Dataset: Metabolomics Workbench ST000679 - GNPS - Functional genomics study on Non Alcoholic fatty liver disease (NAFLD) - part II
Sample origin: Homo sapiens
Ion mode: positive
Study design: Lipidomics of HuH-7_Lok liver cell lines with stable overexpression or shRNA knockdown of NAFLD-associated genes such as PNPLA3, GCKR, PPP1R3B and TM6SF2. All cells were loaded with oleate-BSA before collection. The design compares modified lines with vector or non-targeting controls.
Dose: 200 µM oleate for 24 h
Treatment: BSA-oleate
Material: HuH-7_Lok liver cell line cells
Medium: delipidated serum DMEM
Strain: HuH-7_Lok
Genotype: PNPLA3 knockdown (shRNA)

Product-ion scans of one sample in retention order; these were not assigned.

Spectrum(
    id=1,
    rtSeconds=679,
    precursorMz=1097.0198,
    mz=[102.128, 965.832, 1001.788, 1097.015],
    height=[11, 1, 2, 100]
)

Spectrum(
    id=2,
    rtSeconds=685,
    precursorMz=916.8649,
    mz=[324.359, 339.287, 575.503, 577.512, 589.488, 589.529, 591.525, 591.551, 603.534, 603.639, 617.551, 619.573, 619.610, 629.543, 631.568, 643.561, 647.632, 856.694, 899.782, 899.820, 899.867],
    height=[2, 3, 54, 5, 2, 6, 7, 4, 100, 2, 82, 2, 3, 8, 7, 4, 6, 2, 5, 4, 2]
)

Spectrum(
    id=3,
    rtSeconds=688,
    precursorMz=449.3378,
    mz=[59.063, 88.113, 102.127, 289.057],
    height=[100, 11, 10, 9]
)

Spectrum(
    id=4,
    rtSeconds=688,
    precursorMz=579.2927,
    mz=[301.141, 579.292],
    height=[100, 18]
)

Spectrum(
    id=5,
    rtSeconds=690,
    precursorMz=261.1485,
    mz=[98.976, 99.979, 140.001, 141.003, 159.031, 160.038, 243.124],
    height=[68, 23, 13, 20, 100, 43, 53]
)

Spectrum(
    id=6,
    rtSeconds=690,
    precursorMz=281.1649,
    mz=[121.027, 122.031, 123.035, 149.023, 150.026, 151.028, 205.089, 206.089, 207.092, 281.166],
    height=[2, 2, 4, 54, 76, 100, 4, 7, 17, 27]
)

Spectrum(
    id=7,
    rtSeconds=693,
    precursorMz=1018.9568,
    mz=[603.534, 604.536, 605.541, 606.545, 607.542, 633.567, 689.639, 691.647, 692.659, 715.659, 716.663, 717.666, 718.668, 719.672, 1001.930, 1018.952],
    height=[1, 4, 8, 8, 4, 1, 1, 1, 1, 1, 3, 11, 18, 12, 3, 100]
)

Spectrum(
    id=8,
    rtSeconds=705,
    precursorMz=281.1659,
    mz=[121.026, 122.032, 123.032, 149.022, 150.026, 151.028, 205.087, 206.088, 207.091, 239.148, 281.163],
    height=[3, 3, 3, 58, 83, 100, 4, 8, 18, 2, 23]
)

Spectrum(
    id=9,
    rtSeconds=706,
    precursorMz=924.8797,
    mz=[203.177, 243.205, 259.238, 367.336, 368.341, 369.352, 370.343, 370.361, 371.354, 460.422, 475.432, 538.483, 575.500, 577.528, 579.529, 601.514, 603.534, 623.567, 623.592, 624.579, 625.502, 625.526, 625.581, 627.542, 649.595, 650.597, 651.602, 652.554, 653.607, 653.634, 679.608, 907.777, 907.817, 907.844, 907.880],
    height=[2, 2, 2, 2, 4, 19, 2, 5, 3, 3, 2, 2, 3, 3, 2, 11, 12, 12, 6, 56, 4, 4, 100, 2, 8, 23, 86, 2, 2, 3, 3, 7, 3, 2, 2]
)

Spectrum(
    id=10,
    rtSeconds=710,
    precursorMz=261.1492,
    mz=[88.110, 98.971, 99.984, 140.003, 141.002, 142.040, 160.012, 201.069],
    height=[21, 100, 28, 10, 20, 10, 14, 48]
)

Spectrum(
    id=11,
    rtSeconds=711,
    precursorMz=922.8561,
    mz=[367.336, 369.349, 621.558, 623.576, 649.591, 651.607, 922.857],
    height=[3, 2, 7, 100, 57, 2, 96]
)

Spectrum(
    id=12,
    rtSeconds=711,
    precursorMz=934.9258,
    mz=[577.518, 578.526, 591.533, 605.553, 607.592, 633.580, 633.626, 634.578, 635.569, 635.631, 647.629, 649.590, 661.645, 663.644, 675.675, 917.847, 917.892],
    height=[18, 2, 4, 4, 2, 4, 2, 7, 5, 77, 20, 3, 100, 2, 3, 3, 11]
)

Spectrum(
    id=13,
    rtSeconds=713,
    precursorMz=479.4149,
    mz=[88.113, 89.116, 477.860],
    height=[100, 28, 3]
)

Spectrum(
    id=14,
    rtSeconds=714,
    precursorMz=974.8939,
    mz=[367.337, 369.354, 621.561, 623.574, 647.576, 649.590, 651.604, 675.607, 677.630, 687.620, 701.618, 974.889],
    height=[2, 2, 2, 11, 8, 31, 3, 66, 2, 1, 4, 100]
)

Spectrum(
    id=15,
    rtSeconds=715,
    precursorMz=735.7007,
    mz=[135.115, 147.116, 149.131, 161.133, 175.146, 184.075, 185.078, 189.165, 191.185, 193.190, 219.210, 259.244, 273.255, 287.273, 301.284, 349.352, 367.355, 369.351, 447.417, 473.422, 501.459, 527.477, 527.502, 555.504, 581.530, 595.546, 623.590, 733.344, 733.377, 735.701],
    height=[1, 1, 1, 1, 1, 4, 1, 1, 1, 1, 1, 1, 1, 2, 1, 1, 2, 25, 5, 1, 1, 1, 1, 1, 1, 1, 1, 1, 1, 100]
)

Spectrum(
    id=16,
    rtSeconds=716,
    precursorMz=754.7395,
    mz=[369.351, 370.355, 371.358, 737.710, 754.731],
    height=[52, 100, 53, 5, 80]
)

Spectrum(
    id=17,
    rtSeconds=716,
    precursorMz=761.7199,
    mz=[184.073, 185.077, 367.335, 369.354, 473.430, 759.173, 761.717],
    height=[50, 8, 6, 10, 3, 2, 100]
)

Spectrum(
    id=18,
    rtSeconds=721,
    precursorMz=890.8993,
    mz=[265.250, 563.505, 577.520, 589.511, 590.520, 591.531, 591.602, 603.533, 605.545, 617.554, 617.624, 873.789],
    height=[2, 3, 9, 4, 3, 100, 16, 45, 6, 5, 34, 4]
)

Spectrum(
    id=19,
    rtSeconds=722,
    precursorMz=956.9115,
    mz=[603.534, 604.536, 605.548, 629.549, 631.564, 633.586, 655.565, 656.563, 657.580, 659.589, 683.597, 685.621, 921.814, 939.838],
    height=[34, 10, 16, 32, 37, 8, 12, 12, 100, 6, 4, 4, 6, 31]
)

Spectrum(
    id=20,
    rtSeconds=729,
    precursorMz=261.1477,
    mz=[55.063, 74.096, 88.111, 97.993, 98.974, 99.979, 100.974, 114.061, 138.101, 140.002, 140.972, 141.001, 141.035, 142.032, 157.028, 158.997, 159.028, 159.046, 159.994, 160.008, 160.033, 161.082, 201.026, 201.052, 201.067, 201.081, 202.103, 242.978, 243.178, 244.120, 244.206],
    height=[4, 2, 5, 11, 100, 29, 8, 11, 6, 23, 6, 9, 3, 3, 7, 37, 13, 39, 25, 13, 27, 3, 8, 26, 11, 11, 4, 8, 8, 7, 21]
)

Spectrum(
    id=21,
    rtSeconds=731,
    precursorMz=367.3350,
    mz=[88.113, 89.115, 367.340],
    height=[100, 35, 5]
)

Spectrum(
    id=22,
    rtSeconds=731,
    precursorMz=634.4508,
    mz=[89.061, 121.066, 133.085, 147.079, 175.093, 177.111, 221.145, 247.205, 291.233, 335.243, 447.265, 617.403, 617.427, 634.451],
    height=[1, 1, 4, 2, 1, 2, 2, 1, 5, 2, 2, 1, 16, 100]
)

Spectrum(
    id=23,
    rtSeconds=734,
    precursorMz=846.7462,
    mz=[339.291, 523.464, 523.486, 547.473, 549.488, 573.480, 575.502, 577.519, 601.519, 603.530, 661.607, 788.601, 829.725, 846.754],
    height=[1, 1, 1, 22, 6, 3, 26, 12, 3, 7, 1, 2, 2, 100]
)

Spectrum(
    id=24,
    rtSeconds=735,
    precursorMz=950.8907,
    mz=[367.335, 369.353, 603.533, 621.569, 623.576, 649.590, 651.606, 677.622, 950.888],
    height=[4, 2, 2, 2, 17, 73, 71, 3, 100]
)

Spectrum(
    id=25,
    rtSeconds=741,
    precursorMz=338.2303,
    mz=[59.063, 60.065, 60.083, 84.078, 84.086, 88.113, 102.092, 102.126, 133.984, 149.023, 149.129, 167.078, 168.104, 195.046, 195.081, 211.138, 212.140, 236.137, 237.127, 254.191, 255.104, 255.128, 255.165, 256.267, 268.163, 279.153, 296.188, 296.210, 297.174, 303.308, 321.235, 321.291, 321.306],
    height=[100, 20, 45, 3, 5, 9, 7, 5, 2, 17, 3, 3, 3, 2, 2, 2, 3, 5, 3, 8, 4, 8, 5, 3, 4, 15, 6, 4, 3, 4, 5, 3, 8]
)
